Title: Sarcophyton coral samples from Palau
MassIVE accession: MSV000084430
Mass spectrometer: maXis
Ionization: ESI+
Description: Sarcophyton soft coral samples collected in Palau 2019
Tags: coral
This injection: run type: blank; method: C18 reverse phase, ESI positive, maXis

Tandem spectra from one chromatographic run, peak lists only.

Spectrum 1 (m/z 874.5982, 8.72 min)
Peak m/z  Relative
85.0721   6
120.9420  7
155.1550  4
169.1779  5
184.0538  15
207.9803  100
208.9829  10
285.9882  5
359.2872  7
417.3280  5
447.3205  4
667.5982  39
668.6096  21
685.6155  20
686.6185  33
687.6296  15
689.5990  14
690.5889  8
708.6074  5
759.5402  5
784.5921  6
787.5601  18
788.5742  10
789.5599  6
818.6044  6
872.5819  9
872.6534  5
874.5987  54

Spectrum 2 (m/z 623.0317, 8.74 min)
Peak m/z  Relative
289.9323  5
331.9450  8
351.9516  5
353.9466  4
393.9633  14
413.9716  10
415.9681  9
455.9825  17
457.9807  4
475.9889  17
477.9855  26
540.0043  78
541.0060  8
558.0154  23
623.0318  100

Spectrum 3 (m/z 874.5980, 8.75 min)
Peak m/z  Relative
85.0708   4
120.9423  14
184.0564  10
207.9816  100
208.9860  5
253.2738  4
359.2838  12
415.3138  4
416.3230  4
447.3239  4
667.6035  32
668.6097  15
685.6151  13
686.6195  35
687.6209  11
688.6240  7
689.5802  9
690.5861  8
707.5967  5
787.5549  7
788.5659  7
813.5748  4
872.6237  6
874.5977  38

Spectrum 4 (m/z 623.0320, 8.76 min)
Peak m/z  Relative
289.9306  5
331.9436  7
351.9529  6
353.9491  4
393.9647  15
395.9594  4
413.9703  10
415.9666  10
455.9823  13
457.9773  5
475.9900  17
477.9858  28
540.0045  79
541.0056  8
558.0159  24
623.0323  100

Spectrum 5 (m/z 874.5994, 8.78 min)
Peak m/z  Relative
113.1077  5
120.9400  5
141.1414  4
142.1467  4
184.0543  10
207.9815  100
359.2854  4
416.3156  5
425.2945  5
667.6050  24
668.6066  11
669.6020  6
685.6151  19
686.6181  24
687.6216  10
689.5888  14
690.5804  7
787.5681  14
788.5714  8
872.5768  7
874.5984  37

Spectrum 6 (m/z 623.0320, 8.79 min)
Peak m/z  Relative
125.9680  4
269.9241  4
289.9308  5
290.9165  4
331.9442  10
333.9391  4
351.9526  7
353.9479  4
393.9644  19
395.9616  4
413.9720  11
415.9668  11
455.9822  16
457.9784  6
475.9900  20
477.9859  32
478.9821  4
540.0038  86
541.0059  8
558.0147  30
623.0316  100

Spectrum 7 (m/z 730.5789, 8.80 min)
Peak m/z  Relative
97.0735   9
121.0771  6
123.0923  5
184.0549  53
184.8711  4
185.0572  6
189.1511  4
251.2191  7
284.8017  5
321.3044  100
322.3081  23
323.3062  5
325.2651  35
326.2711  7
339.2870  10
383.3604  8
392.2872  5
406.2973  9
407.3054  5
413.2654  4
589.5349  5
590.5564  4
728.6032  16

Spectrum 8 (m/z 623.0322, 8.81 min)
Peak m/z  Relative
289.9310  6
331.9456  8
333.9424  4
351.9507  8
393.9650  17
413.9712  11
415.9667  9
455.9839  15
457.9814  4
475.9894  18
477.9855  31
540.0051  81
541.0071  8
558.0150  24
623.0318  100

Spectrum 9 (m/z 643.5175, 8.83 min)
Peak m/z  Relative
97.0739   4
123.0928  5
133.0774  4
135.0942  5
184.8694  8
256.2516  6
262.2394  85
263.2451  9
264.2552  12
265.2546  4
280.2542  37
325.2037  5
334.3010  7
335.3039  5
370.2496  7
500.4797  100
501.4871  35
502.4929  18
503.4957  5
518.4920  97
519.4908  42
520.5044  22
522.5205  8

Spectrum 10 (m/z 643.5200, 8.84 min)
Peak m/z  Relative
83.0559   6
94.0373   4
95.0589   5
97.0757   4
109.0751  5
119.0596  4
147.0974  5
245.2122  5
256.2513  5
262.2390  65
263.2431  19
264.2531  9
280.2516  35
284.8062  4
334.3001  8
339.1871  4
346.7803  5
500.4783  94
501.4853  42
502.4965  16
518.4911  100
519.4932  44
520.5047  22
522.5195  7
625.4992  4
640.5802  4

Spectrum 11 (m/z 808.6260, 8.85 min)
Peak m/z  Relative
184.0548  100
185.0575  8
196.0563  7
415.3130  6
667.6049  29
668.6031  17
806.7100  4
808.6240  9

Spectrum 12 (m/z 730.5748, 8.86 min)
Peak m/z  Relative
71.0546   4
85.0728   10
97.0749   4
107.0576  5
109.0745  7
147.0957  6
154.9912  6
184.0559  56
184.8685  7
185.0600  7
277.1711  5
284.8024  11
285.1938  6
308.3224  9
321.3060  100
322.3086  33
323.3178  4
325.2649  78
326.2639  16
337.2720  4
339.2800  13
346.7867  4
383.3614  9
406.3033  14
590.5684  6
727.5839  5
728.5021  5
728.6086  10

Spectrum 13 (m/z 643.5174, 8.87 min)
Peak m/z  Relative
119.0613  5
158.9433  5
184.8715  4
262.2395  75
263.2427  20
264.2543  10
280.2503  29
281.2523  4
500.4802  100
501.4835  44
502.4902  16
503.5131  5
518.4922  93
519.4960  41
520.5007  16
522.5219  6
625.5029  5
640.5769  5

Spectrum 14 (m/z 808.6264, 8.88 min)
Peak m/z  Relative
184.0543  100
185.0558  6
196.0565  8
384.3213  5
415.3135  8
667.6005  39
668.6054  18
806.7001  6
808.6280  7

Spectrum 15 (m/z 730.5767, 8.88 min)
Peak m/z  Relative
85.0716   7
107.0592  7
149.1102  4
154.9906  5
184.0548  46
184.8717  10
233.2111  8
251.2205  6
257.2163  4
262.2374  4
284.8047  10
320.8544  4
321.3047  100
322.3117  17
323.3157  6
325.2646  56
326.2694  15
339.2774  11
383.3616  13
406.3027  10
589.5571  5
591.5684  4
727.5485  4
728.6016  9

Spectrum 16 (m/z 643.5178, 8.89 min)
Peak m/z  Relative
97.0734   5
119.0589  4
245.2189  5
262.2399  83
263.2405  8
264.2574  5
280.2516  32
281.2521  7
334.3003  4
500.4804  100
501.4823  48
502.4947  15
518.4892  89
519.4953  46
520.5031  9
522.5253  8
625.4993  8

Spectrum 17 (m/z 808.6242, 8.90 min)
Peak m/z  Relative
184.0544  100
185.0596  6
196.0562  8
361.2634  4
385.3229  4
667.6020  33
668.6052  19
669.6069  4
806.7065  4
808.6314  7

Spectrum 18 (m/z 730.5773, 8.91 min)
Peak m/z  Relative
109.0743  4
135.0943  4
147.1032  5
173.1038  4
184.0551  54
185.0563  4
233.2129  6
294.2623  5
294.3071  5
308.3191  5
321.3057  100
322.3069  34
325.2643  38
326.2691  17
339.2821  17
383.3594  8
406.3049  10
407.3044  9
475.3558  4
478.3300  6
480.3388  6
590.5700  4
728.6111  8

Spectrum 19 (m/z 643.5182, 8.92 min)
Peak m/z  Relative
95.0569   5
262.2397  68
263.2412  11
264.2554  5
280.2507  26
281.2544  6
500.4787  100
501.4850  42
502.4915  14
518.4910  97
519.4937  34
520.5018  15
521.5091  4
522.5236  5
640.5701  4

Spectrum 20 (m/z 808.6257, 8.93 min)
Peak m/z  Relative
85.0725   4
184.0539  100
185.0581  5
196.0544  5
415.3229  7
667.6038  43
668.6084  19
669.6130  7
806.6958  9
808.6187  10

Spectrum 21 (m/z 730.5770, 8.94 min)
Peak m/z  Relative
123.0932  5
135.0917  5
139.0886  4
149.1089  4
162.8869  4
184.0540  45
184.8707  5
222.8701  4
251.2278  7
284.8024  5
321.3062  100
322.3081  25
323.3127  9
325.2630  41
326.2713  12
327.2684  4
337.2608  4
339.2840  9
383.3573  5
406.3051  14
589.5630  5
728.6146  14

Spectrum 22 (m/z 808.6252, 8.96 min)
Peak m/z  Relative
133.0779  4
184.0551  100
185.0558  7
196.0569  14
361.2648  4
415.3151  9
667.6028  34
668.6053  25
669.6111  6
806.7015  7
808.6265  10

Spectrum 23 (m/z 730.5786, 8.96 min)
Peak m/z  Relative
81.0409   5
123.0926  5
133.0803  5
135.0948  5
184.0549  56
233.2135  8
252.8603  4
284.8051  4
294.2707  5
307.2891  5
308.3232  8
321.3044  100
322.3104  25
323.3024  4
325.2633  56
326.2657  9
337.2677  8
339.2810  14
340.2838  5
383.3589  5
384.3565  9
392.2867  4
401.2307  4
406.3043  10
407.2970  6
589.5393  4
727.5621  8
728.6065  11

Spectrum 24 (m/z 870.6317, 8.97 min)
Peak m/z  Relative
71.0543   9
85.0721   7
99.0882   7
120.9421  9
183.1911  8
184.0549  36
207.9812  100
253.2763  8
305.9766  9
338.3323  15
359.2842  21
413.2982  7
415.3084  8
433.3287  9
446.3241  7
665.5879  8
667.6030  17
668.5981  10
683.6036  10
684.5983  15
685.6147  95
686.6179  59
687.6115  10
689.5859  10
787.5662  11
867.7352  7
868.5012  9
870.6307  14

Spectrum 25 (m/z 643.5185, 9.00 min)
Peak m/z  Relative
109.0762  4
262.2399  62
263.2420  14
264.2536  4
280.2515  27
281.2549  5
334.2998  5
500.4798  99
501.4833  37
502.4876  8
518.4897  100
519.4933  38
520.5018  9
625.5013  5

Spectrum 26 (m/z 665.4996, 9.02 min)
Peak m/z  Relative
129.9791  17
147.9911  69
184.8645  6
226.9366  11
242.8298  6
311.2768  6
316.8593  5
323.1529  6
346.7763  7
352.3945  5
439.2013  10
495.2580  9
500.4915  6
538.5209  32
539.5273  6
540.4757  90
541.4730  42
542.4786  11
551.3298  10
558.4849  85
559.4897  26
560.4988  8
607.3834  7
622.0292  14
663.4288  6
663.6066  6
665.4980  100

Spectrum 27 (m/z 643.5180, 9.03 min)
Peak m/z  Relative
245.2136  4
262.2392  68
263.2430  16
280.2515  24
281.2549  5
334.3001  4
500.4793  100
501.4825  37
502.4876  10
518.4905  94
519.4933  34
520.4957  8

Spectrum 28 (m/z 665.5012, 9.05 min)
Peak m/z  Relative
129.9788  7
147.9915  97
162.8893  6
178.1093  6
184.8692  12
226.9324  8
282.2661  5
284.7969  6
285.8005  12
293.1929  6
300.2754  7
357.2037  5
402.8065  5
444.7186  6
495.2600  5
538.5201  17
539.5138  11
540.4709  77
541.4725  36
541.5500  5
542.4928  7
558.4815  90
559.4927  36
622.0261  27
662.5975  5
665.5015  100

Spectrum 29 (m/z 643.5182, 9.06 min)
Peak m/z  Relative
262.2397  64
263.2435  15
280.2509  27
281.2542  5
500.4796  100
501.4828  41
502.4873  7
518.4902  92
519.4924  32
520.5006  8
625.5029  4

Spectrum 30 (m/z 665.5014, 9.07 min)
Peak m/z  Relative
129.9784  8
147.9911  77
184.8716  15
197.0592  6
282.8042  8
284.7993  9
285.7979  5
300.2840  8
325.2101  5
346.7789  8
352.3908  6
439.2011  5
495.2650  12
538.5182  17
539.5277  8
540.4730  100
541.4758  20
542.4797  6
558.4844  91
559.4885  39
560.4808  5
561.4930  5
622.0309  24
663.4397  8
665.4974  82

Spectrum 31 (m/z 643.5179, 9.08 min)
Peak m/z  Relative
245.2119  5
256.2519  4
262.2395  70
263.2436  13
264.2539  5
280.2519  24
281.2542  7
334.3012  5
500.4801  91
501.4834  37
502.4883  8
518.4902  100
519.4937  31
520.4988  9
625.5089  4

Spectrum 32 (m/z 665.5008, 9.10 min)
Peak m/z  Relative
129.9790  38
147.9909  69
184.8708  20
284.7972  10
300.2820  8
311.2807  6
360.1847  6
361.2173  5
495.2581  7
500.4837  7
538.5138  21
539.5187  9
540.4739  100
541.4766  46
542.4725  10
558.4861  88
559.4910  37
560.5000  17
622.0239  26
623.0231  7
663.4213  5
665.5034  85

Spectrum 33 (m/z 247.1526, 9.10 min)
Peak m/z  Relative
107.0354  6
124.0636  100
125.0659  13
135.9474  7
145.0803  5
148.0647  33
165.0962  9
204.8522  6

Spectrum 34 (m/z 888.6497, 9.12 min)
Peak m/z  Relative
104.0806  43
105.0829  6
184.0556  32
207.9822  5
303.2178  5
375.2797  6
464.3501  4
482.3572  24
483.3598  9
492.3757  4
510.3896  26
511.3864  12
544.3161  4
683.5999  8
684.5968  4
685.6187  4
686.6232  4
701.6068  16
702.6237  14
759.5329  6
818.6133  8
819.6010  4
870.6461  8
871.6325  4
872.6432  4
885.6997  4
886.6330  11
888.6526  100

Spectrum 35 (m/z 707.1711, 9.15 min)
Peak m/z  Relative
184.0507  1
184.8714  2
200.9352  1
204.0410  1
221.0981  1
223.0484  1
225.0255  1
283.0355  1
284.9993  1
301.0466  1
313.2617  1
355.0802  1
356.0620  2
357.0594  3
358.0591  2
359.0299  1
360.0116  1
361.0207  3
375.0858  1
389.2584  1
495.2613  1
551.3328  1
563.5366  1
585.5204  1
663.4568  1
705.4337  2
707.1700  100

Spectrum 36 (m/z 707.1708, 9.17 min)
Peak m/z  Relative
85.0014   3
158.9411  4
185.8690  3
200.9357  3
204.0431  3
284.7981  4
300.9619  3
339.1880  3
343.2102  6
352.7905  3
356.0597  4
357.0594  4
385.2285  4
704.4216  6
705.4647  3
707.1691  100

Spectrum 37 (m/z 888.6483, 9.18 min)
Peak m/z  Relative
71.0547   7
85.0725   5
86.0671   7
104.0796  46
105.0838  7
146.9585  5
184.0549  39
207.9809  18
284.7921  6
446.7137  6
482.3572  33
510.3871  30
511.3956  10
683.5959  9
684.5991  6
685.6088  8
701.6085  28
702.6229  13
759.5319  12
807.5349  5
818.6152  9
819.6244  9
870.6350  9
871.6326  7
885.7053  6
886.6141  11
886.6733  6
888.6485  100

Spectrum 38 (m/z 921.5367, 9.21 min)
Peak m/z  Relative
305.9688  9
607.2543  10
625.2207  100
626.2230  35
627.2189  34
628.2278  9
639.2842  8
640.2845  5
642.2256  6
643.2326  40
644.2358  14
645.2399  10
646.2278  5
886.5615  8
903.5182  7
904.5187  5
905.5224  6
917.5782  7
917.6846  8
918.5776  13
919.5801  7
921.5325  9

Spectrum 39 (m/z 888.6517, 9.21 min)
Peak m/z  Relative
104.0807  39
105.0838  5
127.1256  5
184.0539  19
207.9834  11
284.8043  5
464.3463  7
482.3585  33
483.3660  10
484.3559  4
510.3883  22
544.3005  4
572.3494  9
683.6015  4
685.6103  5
701.6074  17
702.6127  10
707.5953  6
719.6193  5
759.5319  5
818.6038  7
820.6238  7
868.6209  6
870.6363  10
871.6383  5
886.6178  9
886.7100  6
888.6529  100

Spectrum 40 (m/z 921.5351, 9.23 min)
Peak m/z  Relative
104.0796  8
184.0581  6
207.9797  6
305.9680  5
321.3042  6
580.2615  7
583.2118  6
608.2452  5
625.2204  100
626.2242  48
627.2172  40
628.2136  12
639.2797  15
640.2799  5
642.2228  11
643.2325  42
644.2301  23
645.2294  16
646.2368  5
885.5570  6
886.5604  8
903.5246  14
904.5270  10
917.5796  9
917.6871  7
918.5807  20
919.5920  8
921.5308  17

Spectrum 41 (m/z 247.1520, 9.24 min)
Peak m/z  Relative
83.0337   5
124.0621  100
125.0639  5
148.0657  30
149.0683  5
165.0951  21
189.0962  8

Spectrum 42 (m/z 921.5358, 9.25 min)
Peak m/z  Relative
207.9830  7
305.9680  7
579.2658  7
580.2661  5
593.1940  8
607.2497  6
625.2216  100
626.2261  34
627.2188  35
628.2215  13
639.2790  5
640.2862  9
642.2210  12
643.2324  31
644.2346  13
645.2321  10
885.5527  5
886.5731  5
903.5226  9
904.5235  7
905.5298  5
917.5759  5
917.6814  6
918.5907  19
918.6751  4
919.5773  6
921.5413  9

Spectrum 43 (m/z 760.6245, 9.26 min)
Peak m/z  Relative
184.0545  100
185.0556  5
349.1898  25
757.5769  27
758.5828  17
760.6245  8

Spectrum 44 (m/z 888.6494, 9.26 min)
Peak m/z  Relative
104.0807  51
105.0814  5
184.0554  33
184.8725  6
190.8831  5
207.9774  10
342.7655  4
376.2798  5
482.3591  33
483.3630  5
510.3890  29
511.3955  6
572.3486  7
629.5452  7
683.6039  17
684.6218  7
686.6210  5
701.6085  29
702.6157  10
703.6175  5
759.5349  7
818.6170  12
820.6185  5
870.6320  14
885.7280  5
886.5762  6
886.6334  7
888.6555  100

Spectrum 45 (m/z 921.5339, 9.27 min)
Peak m/z  Relative
184.0540  4
207.9825  6
305.9688  8
579.2526  6
580.2635  4
583.2099  7
593.1940  10
594.1951  5
607.2551  5
608.2648  4
625.2206  100
626.2259  41
627.2180  32
628.2246  15
639.2803  10
640.2884  6
642.2314  10
643.2317  31
644.2291  14
645.2324  12
886.5696  7
903.5319  9
904.5258  7
905.5286  4
917.5822  6
918.5798  15
919.5901  8
921.5419  11

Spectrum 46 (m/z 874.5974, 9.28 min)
Peak m/z  Relative
99.0879   4
113.1044  4
120.9417  8
207.9812  100
208.9839  8
224.1848  4
284.7977  7
359.2836  6
665.5904  6
666.5881  4
667.6046  36
668.6037  11
669.6148  4
685.6146  10
686.6180  20
687.5649  4
687.6176  11
689.5905  10
707.6042  4
787.5678  10
788.5655  9
872.5902  14
872.6509  5
874.5967  38

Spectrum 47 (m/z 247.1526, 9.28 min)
Peak m/z  Relative
80.9190   5
124.0622  100
125.0656  6
126.9450  4
148.0637  12
165.0912  11

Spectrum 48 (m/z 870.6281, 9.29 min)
Peak m/z  Relative
85.0710   10
99.0885   12
113.1047  7
120.9415  15
127.1248  7
184.0527  40
207.9810  93
305.9664  10
338.3282  9
359.2859  16
415.3111  9
417.3250  11
425.3009  8
446.3188  9
665.5882  12
667.6072  35
668.6075  16
683.5868  12
685.6107  100
686.6206  50
687.6097  12
688.6139  8
689.6001  9
787.5690  8
788.5520  7
813.5807  7
868.6868  11
870.6349  22

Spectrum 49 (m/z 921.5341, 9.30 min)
Peak m/z  Relative
305.9717  13
565.2031  6
579.2582  6
580.2642  9
583.2197  6
593.1929  8
607.2573  12
625.2209  100
626.2235  41
627.2191  43
628.2230  10
639.2856  8
640.2877  7
642.2245  9
643.2308  34
644.2320  21
645.2297  17
646.2286  6
885.5643  5
886.5613  7
903.5234  12
904.5264  9
905.5168  5
917.5855  7
917.6973  5
918.5972  14
919.6020  6
921.5427  11

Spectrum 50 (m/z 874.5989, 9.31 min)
Peak m/z  Relative
85.0731   5
109.9938  4
120.9410  6
155.1577  4
184.0558  6
207.9814  100
208.9836  8
209.9856  5
665.5883  8
666.6007  5
667.6017  34
668.6057  19
669.6146  5
685.6165  14
686.6218  26
687.5800  5
687.6210  8
689.5840  11
690.5765  5
787.5634  12
788.5776  5
872.5951  8
872.6434  9
874.5976  43

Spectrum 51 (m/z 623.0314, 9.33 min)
Peak m/z  Relative
269.9246  5
289.9315  5
290.9149  4
331.9441  10
351.9532  5
353.9466  4
393.9640  18
413.9709  12
415.9653  10
455.9826  17
457.9776  5
475.9896  18
477.9851  31
540.0034  86
541.0071  10
558.0141  29
559.0146  4
623.0321  100
